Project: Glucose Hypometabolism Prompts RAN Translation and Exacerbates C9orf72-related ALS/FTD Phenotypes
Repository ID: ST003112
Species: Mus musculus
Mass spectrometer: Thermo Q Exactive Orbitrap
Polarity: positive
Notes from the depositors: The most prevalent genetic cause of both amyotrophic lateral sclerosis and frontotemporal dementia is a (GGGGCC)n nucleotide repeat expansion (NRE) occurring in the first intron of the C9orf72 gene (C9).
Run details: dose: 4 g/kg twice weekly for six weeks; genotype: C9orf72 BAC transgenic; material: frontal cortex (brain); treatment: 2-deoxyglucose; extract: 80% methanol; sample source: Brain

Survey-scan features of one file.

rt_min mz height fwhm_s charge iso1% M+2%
7.11 212.128 1.2e6 16 1 12 -
7.11 548.642 9.1e5 13 3 81 -
7.13 248.148 4.1e6 12 1 12 1
7.13 151.086 2.5e6 15 1 9 -
7.13 123.055 9.9e5 67 - - -
7.17 162.076 2.5e6 4 - - -
7.17 423.133 2.0e6 11 1 12 -
7.17 138.054 7.2e5 4 - - -
7.19 171.027 6.8e5 12 - - -
7.21 155.054 1.4e7 11 1 3 -
7.21 133.072 2.7e6 10 1 3 -
7.28 83.060 3.6e6 37 - - -
7.28 102.128 9.8e5 63 - - -
7.30 162.076 1.2e7 13 1 7 1
7.30 130.050 5.7e5 13 1 5 -
7.32 138.055 9.1e6 11 1 7 -
7.40 90.091 1.9e6 6 - - -
7.40 245.160 1.3e6 13 1 12 -
7.40 171.076 5.8e5 13 1 8 -
7.51 141.065 1.1e7 10 1 6 -
7.51 138.091 1.3e6 15 1 9 -
7.53 148.133 1.7e6 16 1 7 -
7.55 205.097 3.3e6 14 1 11 -
7.55 188.070 1.2e6 14 1 14 -
7.57 244.092 2.9e6 14 1 9 -
7.57 112.050 1.4e6 14 1 5 -
7.59 81.045 1.2e6 66 - - -
7.61 150.058 1.7e7 11 1 0 5
7.61 133.031 1.4e6 10 1 5 4
7.61 151.061 9.2e5 11 1 7 5
7.63 388.576 1.6e6 23 3 54 -
7.76 129.102 2.5e6 13 1 6 -
7.80 203.139 1.1e6 11 1 8 -
7.80 74.096 9.4e5 33 1 5 -
7.83 83.060 3.1e6 6 - - -
7.83 282.119 2.2e6 18 1 11 1
7.83 227.086 1.0e6 13 1 6 -
7.83 146.980 5.8e5 50 1 5 -
7.87 182.117 2.2e6 29 - - -
7.87 144.982 1.3e6 34 - - -
